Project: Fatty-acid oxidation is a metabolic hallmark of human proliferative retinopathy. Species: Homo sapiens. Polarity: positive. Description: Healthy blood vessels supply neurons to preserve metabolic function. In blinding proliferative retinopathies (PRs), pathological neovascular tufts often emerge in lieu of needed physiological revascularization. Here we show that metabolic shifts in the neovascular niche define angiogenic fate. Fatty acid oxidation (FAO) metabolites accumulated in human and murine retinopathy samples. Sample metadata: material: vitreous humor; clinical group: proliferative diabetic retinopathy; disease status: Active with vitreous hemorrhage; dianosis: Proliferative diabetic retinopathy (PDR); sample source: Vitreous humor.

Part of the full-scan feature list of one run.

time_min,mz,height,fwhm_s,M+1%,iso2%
5.64,214.084,1.8e5,4,-,-
5.64,359.145,1.5e5,14,-,-
5.65,83.060,1.9e6,28,-,-
5.65,699.162,3.5e5,13,46,-
5.65,326.378,2.4e5,6,32,-
5.65,327.201,1.6e5,9,-,-
5.65,677.180,1.2e5,4,-,-
5.65,366.080,1.2e5,5,-,-
5.66,350.097,5.3e5,12,-,-
5.66,156.077,1.4e5,3,-,-
5.66,348.326,1.3e5,2,-,-
5.66,179.074,1.2e5,7,-,-
5.67,214.095,1.7e5,14,-,-
5.68,141.000,1.5e6,3,-,-
5.68,367.238,5.0e5,4,27,-
5.68,262.180,3.5e5,16,-,-
5.68,110.020,1.0e6,2,-,-
5.68,344.228,3.8e5,16,-,-
5.68,298.347,3.8e5,5,23,-
5.68,360.362,2.1e5,6,34,-
5.68,236.201,1.6e5,3,-,-
5.69,172.956,7.5e5,3,-,-
5.69,382.022,4.4e5,4,13,-
5.69,131.930,2.2e5,3,-,-
5.70,98.512,1.3e6,2,-,-
5.70,138.995,1.0e6,3,-,-
5.70,113.964,6.5e5,3,-,-
5.70,154.990,4.9e5,3,-,-
5.70,423.048,4.4e5,4,14,-
5.70,159.969,4.2e5,3,-,-
5.70,180.990,2.9e5,3,-,-
5.70,97.969,2.4e5,3,-,-
5.70,181.988,2.3e5,2,-,-
5.70,186.981,1.9e5,3,-,-
5.70,111.020,1.9e5,4,-,-
5.70,549.416,1.8e5,4,52,-
5.70,140.962,1.5e5,4,-,-
5.70,224.012,1.3e5,3,-,-
5.70,89.507,1.2e5,4,-,-
5.71,99.080,3.3e5,15,-,-
5.71,275.124,2.4e5,8,16,-
5.71,374.158,1.9e5,15,-,-
5.72,74.096,1.6e6,8,-,-
5.72,332.331,1.2e6,5,17,-
5.72,100.076,7.6e5,5,6,-
5.72,585.271,4.4e5,4,37,-
5.72,164.074,4.2e5,5,-,-
5.72,159.030,3.1e5,39,-,-
5.72,214.084,2.2e5,6,-,-
5.72,299.162,1.3e5,4,-,-
5.73,217.107,7.2e5,17,-,-
5.73,141.110,2.1e5,13,-,-
5.73,204.087,1.6e5,10,-,-
5.74,182.081,1.1e6,2,-,-
5.74,721.143,1.7e5,5,35,-
5.74,349.110,1.6e5,6,-,-
5.75,277.089,4.9e5,5,10,-
5.75,372.066,4.7e5,6,15,-
5.75,167.074,1.9e5,6,-,-
5.75,74.096,1.6e6,2,-,-
5.75,270.315,2.1e5,5,25,-
5.75,350.074,1.6e5,6,-,-
5.76,140.038,7.2e5,5,-,-
5.76,244.079,3.8e5,5,-,-
5.76,162.076,1.7e5,10,-,-
5.77,305.134,1.2e5,5,-,-
5.78,153.074,1.5e6,2,-,-
5.78,304.300,8.0e5,4,21,-
5.79,125.107,9.6e5,4,7,-
5.79,143.118,5.0e5,4,-,-
5.79,375.285,1.5e5,5,-,-
5.79,207.110,1.2e5,5,-,-
5.81,175.071,8.9e5,5,6,-
5.81,112.050,6.9e5,4,-,-
5.81,258.108,1.7e5,4,-,-
5.81,320.204,1.4e5,18,-,-
5.82,172.956,1.2e6,3,-,-
5.82,138.995,1.0e6,3,3,-
5.82,113.964,7.8e5,3,-,-
5.82,154.990,5.6e5,3,-,-
5.82,131.930,4.2e5,2,-,-
5.82,139.988,3.2e5,4,-,-
5.82,174.953,3.0e5,4,-,-
5.82,287.889,2.7e5,2,-,-
5.82,97.969,2.2e5,6,-,-
5.82,139.963,2.2e5,4,-,-
5.82,328.915,1.6e5,2,-,-
5.82,111.020,1.4e5,4,-,-
5.82,133.927,1.4e5,2,-,-
5.82,213.983,1.2e5,6,-,-
5.82,368.425,1.4e6,4,24,4
5.82,214.155,5.4e5,4,9,-
5.82,186.981,1.3e5,6,-,-
5.82,181.988,1.2e5,5,-,-
5.82,183.986,1.2e5,5,-,-
5.82,154.123,1.2e5,5,-,-
5.83,262.038,1.6e6,6,9,4
5.83,296.169,1.4e6,4,11,-
5.83,110.020,1.0e6,5,-,-
5.83,98.512,7.1e5,5,-,-
5.83,159.969,3.6e5,6,-,-
5.83,180.990,3.0e5,5,-,-
5.84,146.980,9.9e5,5,-,-
5.84,396.069,4.2e5,10,16,6
5.84,224.012,1.3e5,5,-,-
5.85,224.113,4.9e5,5,10,-
5.85,358.113,4.6e5,10,18,-
5.85,139.050,2.4e5,5,-,-
5.85,214.084,1.8e5,22,-,-
5.85,571.429,1.2e5,5,77,-
5.86,358.368,1.3e5,4,-,-
5.87,140.082,2.8e5,4,-,-
5.88,375.140,1.3e6,10,15,-
5.88,246.095,9.5e5,5,7,-
5.88,340.394,3.0e5,3,22,-
5.88,214.095,1.8e5,34,-,-
5.89,202.216,2.0e5,4,-,-
5.89,402.077,1.9e5,10,-,-
5.89,256.263,1.5e5,7,-,-
5.89,138.055,1.3e5,14,-,-
5.89,402.151,1.2e5,11,22,-
5.89,245.074,6.8e5,6,10,-
5.90,138.995,7.6e5,2,-,-
5.90,172.956,5.4e5,2,-,-
5.90,100.076,5.4e5,7,-,-
5.90,113.964,5.3e5,2,-,-
5.90,154.990,2.9e5,2,-,-
5.90,139.988,2.9e5,2,-,-
5.90,131.930,1.8e5,3,-,-
5.90,184.064,1.5e5,5,-,-
5.91,170.092,1.3e6,4,6,-
5.91,258.279,3.8e5,4,19,-
5.91,102.091,1.4e5,46,-,-
5.92,186.222,4.8e5,18,-,-
5.92,381.079,3.4e5,6,-,-
5.92,372.243,1.4e5,3,28,-
5.93,312.362,5.0e5,4,19,-
5.93,233.190,3.2e5,4,-,-
5.93,430.389,2.2e5,4,32,-
5.93,242.284,1.8e5,10,16,-
5.93,272.258,1.8e5,4,-,-
5.93,557.413,1.4e5,12,63,-
5.94,266.075,8.7e5,4,9,-
5.94,200.237,3.3e5,4,17,-
5.94,487.178,1.8e5,4,24,-
5.95,244.093,8.7e5,4,9,-
5.95,245.186,5.8e5,5,15,-
5.95,264.232,1.4e5,4,-,-
5.95,97.028,1.2e5,9,-,-
5.95,89.034,1.2e5,4,-,-
5.96,304.300,9.1e5,3,24,-
5.96,165.113,6.5e5,55,-,-
5.96,127.039,2.5e5,7,-,-
5.96,318.300,1.2e5,4,-,-
5.96,160.097,1.3e6,8,7,-
5.96,293.063,4.1e5,7,-,-
5.96,145.049,3.3e5,8,-,-
5.96,85.028,2.9e5,6,-,-
5.96,423.064,1.5e5,5,-,-
5.96,164.074,1.3e5,5,-,-
5.98,110.020,1.6e6,2,-,-
5.98,138.995,1.2e6,2,-,-
5.98,172.956,1.1e6,2,-,-
5.98,98.512,1.1e6,2,-,-
5.98,300.165,6.1e5,5,13,-
5.98,159.969,5.7e5,2,-,-
5.98,139.988,5.6e5,2,-,-
5.98,154.990,4.7e5,2,-,-
5.98,97.969,3.1e5,2,-,-
5.98,388.254,3.0e5,5,15,-
5.98,284.331,2.8e5,4,21,-
5.98,139.963,2.7e5,2,-,-
5.98,153.058,2.0e5,4,-,-
5.98,402.358,1.7e5,5,24,-
5.98,212.118,1.2e5,3,-,-
5.99,230.248,1.4e6,4,12,-
5.99,230.140,6.1e5,82,15,-
5.99,180.990,5.2e5,2,-,-
5.99,181.988,2.2e5,3,-,-
5.99,140.996,2.1e5,3,-,-
5.99,224.012,1.4e5,2,-,-
5.99,142.962,1.3e5,3,-,-
6.00,231.170,1.4e6,4,12,-
6.01,321.037,2.4e5,3,-,-
6.01,131.058,2.4e5,3,-,-
6.01,288.290,2.0e5,17,23,-
6.01,593.442,1.5e5,4,86,-
6.01,255.107,1.3e5,6,-,-
6.02,152.043,1.2e6,3,4,2
6.02,259.115,4.2e5,3,-,-
6.02,457.156,3.5e5,3,17,-
6.02,102.066,3.4e5,4,-,-
6.02,185.103,1.2e5,4,-,-
6.03,278.248,1.5e6,3,15,-
6.03,286.092,4.0e5,10,-,-
6.04,339.207,8.4e5,3,20,-
6.04,219.174,4.2e5,4,17,-
6.04,290.269,3.5e5,5,18,-
6.05,217.155,1.5e6,4,10,-
6.05,138.995,5.5e5,2,-,-
6.05,172.956,4.3e5,2,-,-
6.05,184.985,3.7e5,2,-,-
6.05,113.964,3.6e5,2,-,-
6.05,98.512,3.3e5,2,-,-
6.05,159.969,3.0e5,2,-,-
6.05,154.990,2.9e5,2,-,-
6.05,180.990,2.4e5,2,-,-
6.05,181.988,1.7e5,3,-,-
6.05,224.012,1.6e5,3,-,-
6.05,274.274,1.5e5,4,-,-
6.05,97.969,1.4e5,3,-,-
6.06,579.426,1.5e5,16,31,-
6.07,199.063,1.4e6,6,6,-
6.07,169.986,7.1e5,7,-,-
6.07,140.143,1.9e5,2,-,-
6.07,214.084,1.3e5,11,-,-
6.08,263.074,6.9e5,7,10,-
6.08,122.096,2.7e5,51,-,-
6.08,294.243,2.6e5,4,-,-
6.08,290.224,1.7e5,2,-,-
6.08,200.201,1.7e5,4,-,-
6.08,128.131,1.3e5,4,-,-
6.09,188.152,4.5e5,4,8,-
6.09,112.050,2.8e5,4,-,-
6.09,140.143,5.1e5,3,11,-
6.09,295.151,4.2e5,4,16,-
6.09,364.121,4.1e5,2,9,-
6.09,108.011,3.5e5,5,-,-
6.09,251.075,2.6e5,5,-,-
6.09,258.108,2.2e5,4,-,-
6.09,420.015,2.0e5,5,-,-
6.09,366.059,1.7e5,5,-,-
6.09,162.076,1.4e5,3,-,-
6.09,167.048,1.3e5,5,-,-
6.09,162.041,1.3e5,4,-,-
6.09,72.305,1.3e5,3,-,-
6.10,251.037,2.5e5,3,-,-
6.10,398.033,1.9e5,4,-,-
6.10,523.048,1.9e5,4,-,-
6.10,316.982,1.5e5,6,-,-
6.11,148.004,6.6e5,6,-,-
6.11,343.063,2.2e5,7,-,-
6.11,280.090,2.1e5,4,-,-
6.11,327.206,1.8e5,3,-,-
6.12,182.190,4.0e5,4,14,-
6.12,325.113,3.9e5,7,12,-
6.13,360.150,5.1e5,7,12,-
6.13,381.079,4.6e5,7,-,-
6.13,512.102,3.0e5,6,-,-
6.13,707.221,1.6e5,5,30,-
6.13,157.170,1.5e5,6,-,-
6.14,423.147,6.2e5,5,13,-
6.14,615.454,1.5e5,3,68,-
6.14,307.100,1.4e5,7,-,-
6.15,228.268,1.7e6,3,19,-
6.15,110.020,7.6e5,2,-,-
6.15,184.985,4.4e5,2,-,-
6.15,138.995,4.1e5,4,-,-
6.15,98.512,3.9e5,2,-,-
6.15,159.969,3.6e5,2,-,-
6.15,113.964,3.4e5,2,-,-
6.15,220.968,2.3e5,7,-,-
6.15,300.290,1.6e5,3,-,-
6.16,230.211,4.0e5,4,17,-
6.16,205.068,2.6e5,17,-,-
6.16,200.092,2.0e5,4,-,-
6.16,230.025,3.8e5,3,14,55
6.16,467.137,2.9e5,7,20,-
6.16,423.064,1.7e5,4,-,-
6.17,215.139,1.5e5,6,-,-
6.17,601.941,1.4e5,8,-,-
6.17,184.169,1.2e5,4,-,-
6.18,101.071,6.6e5,5,-,-
6.18,244.079,4.1e5,6,10,-
6.18,250.178,3.7e5,26,18,-
6.18,96.044,2.6e5,5,-,-
6.19,172.956,1.1e6,2,-,-
6.19,180.990,9.1e5,2,-,-
6.19,287.889,6.9e5,3,-,-
6.19,97.969,6.1e5,2,-,-
6.19,139.963,6.0e5,2,-,-
6.19,186.981,4.7e5,2,-,-
6.19,181.988,3.8e5,4,-,-
6.19,140.962,3.5e5,5,-,-
6.19,143.959,3.5e5,4,-,-
6.19,111.020,3.4e5,5,-,-
6.19,174.953,3.0e5,2,-,-
6.19,183.986,2.8e5,4,-,-
6.19,89.507,2.3e5,5,-,-
6.19,142.960,2.0e5,5,-,-
6.19,109.022,1.8e5,5,-,-
6.19,214.085,1.5e5,14,-,-
6.19,162.076,1.2e5,5,-,-
6.20,364.121,4.3e5,3,-,-
6.21,246.095,8.0e5,7,-,-
6.21,87.055,7.3e5,15,-,-
6.21,204.056,3.3e5,6,17,-
6.21,601.439,1.5e5,14,-,-
6.21,299.306,1.5e5,3,-,-
6.22,171.149,1.7e6,7,-,-
6.22,139.988,4.7e5,2,-,-
6.22,328.915,4.3e5,3,-,-
6.22,132.048,3.9e5,4,-,-
6.22,127.073,3.1e5,4,-,-
6.22,189.123,2.6e5,4,-,-
6.22,172.040,2.2e5,4,-,-
6.22,131.930,2.1e5,2,-,-
6.22,90.037,1.9e5,5,-,-
6.23,110.020,1.6e6,2,-,-
6.23,369.384,1.5e6,4,24,2
6.23,98.512,1.2e6,2,-,-
6.23,159.969,9.9e5,2,-,-
6.23,180.990,7.0e5,2,-,-
6.23,154.990,5.7e5,2,-,-
6.23,97.969,4.2e5,2,-,-
6.23,139.963,3.8e5,2,-,-
6.23,224.012,2.2e5,3,-,-
6.23,105.954,2.1e5,11,-,-
6.23,108.048,1.5e5,4,-,-
6.24,293.084,1.8e5,17,-,-
6.25,295.151,5.4e5,4,12,9
6.25,267.170,3.7e5,4,17,-
6.25,327.206,1.9e5,3,24,-
6.25,637.468,1.2e5,4,54,-
6.25,162.040,1.2e5,4,-,-
6.26,124.087,1.9e6,15,-,-
6.26,134.032,1.7e6,2,3,-
6.26,112.050,1.6e6,2,-,-
6.26,101.071,9.0e5,5,-,-
6.26,217.107,6.9e5,17,-,-
6.26,103.956,4.3e5,12,-,-
6.26,121.966,3.0e5,11,-,-
6.26,432.280,1.8e5,6,23,-
6.27,305.158,4.0e5,26,-,-
6.27,272.258,2.1e5,4,19,-
6.28,364.121,5.2e5,2,-,-
6.28,197.084,3.6e5,3,-,-
6.28,130.050,3.5e5,2,-,-
6.28,114.066,3.4e5,4,-,-
6.28,265.118,2.5e5,3,-,-
6.28,125.986,2.4e5,56,-,-
6.28,132.077,2.2e5,3,-,-
6.28,162.112,2.2e5,2,-,-
6.28,147.076,2.1e5,2,-,-
6.28,118.086,1.6e5,2,-,-
6.28,175.119,1.4e5,2,-,-
6.29,101.071,9.1e5,5,-,-
6.29,153.066,2.9e5,3,-,-
6.29,623.452,1.5e5,11,30,-
6.29,183.068,1.3e5,5,-,-
6.30,114.091,8.0e5,10,-,-
6.30,217.107,6.4e5,5,-,-
6.30,271.274,3.3e5,4,17,-
6.30,245.095,1.8e5,3,-,-
6.30,214.085,1.3e5,11,-,-
6.30,83.060,1.0e6,13,-,-
6.30,118.065,8.8e5,7,-,-
6.30,205.050,4.5e5,5,-,-
6.30,267.077,4.2e5,4,13,-
6.30,341.352,2.0e5,3,-,-
6.31,138.995,7.2e5,2,-,-
6.31,110.020,7.2e5,2,-,-
6.31,113.964,5.1e5,2,-,-
6.31,98.512,4.3e5,2,-,-
6.31,180.990,4.1e5,2,-,-
6.31,159.969,3.8e5,2,-,-
6.31,139.988,3.2e5,3,-,-
6.31,172.956,2.7e5,4,-,-
6.31,154.990,2.3e5,2,-,-
6.31,139.963,2.0e5,3,-,-
6.31,186.981,1.9e5,3,-,-
6.31,181.988,1.9e5,3,-,-
6.31,205.079,1.8e5,28,-,-
6.32,235.591,5.7e5,4,16,-
6.32,234.773,3.4e5,4,-,-
6.32,257.162,1.7e5,4,-,-
6.32,234.769,1.7e5,4,20,-
6.33,236.178,1.4e6,3,22,5
6.33,86.096,1.2e6,3,-,-
6.33,86.095,2.9e5,3,-,-
6.33,418.157,1.9e5,6,-,-
6.33,623.954,1.3e5,9,-,-
6.34,374.155,6.9e5,3,23,-
6.34,124.076,3.4e5,5,-,-
6.34,86.095,2.6e5,4,-,-
6.34,440.139,1.5e5,6,-,-
6.34,205.086,1.4e5,56,-,-
6.35,235.188,8.7e5,4,-,-
6.35,167.013,1.5e5,55,-,-
6.37,154.072,6.9e5,5,6,-
6.37,206.046,4.4e5,4,-,-
6.37,80.948,2.7e5,15,-,-
6.37,286.115,2.4e5,4,11,-
6.37,265.091,2.0e5,4,-,-
6.37,295.151,1.7e5,4,-,-
6.38,130.159,1.2e6,9,-,-
6.38,122.032,4.9e5,2,-,-
6.38,184.064,3.6e5,4,-,-
6.38,214.084,1.2e5,16,-,-
6.39,98.512,1.8e6,3,-,-
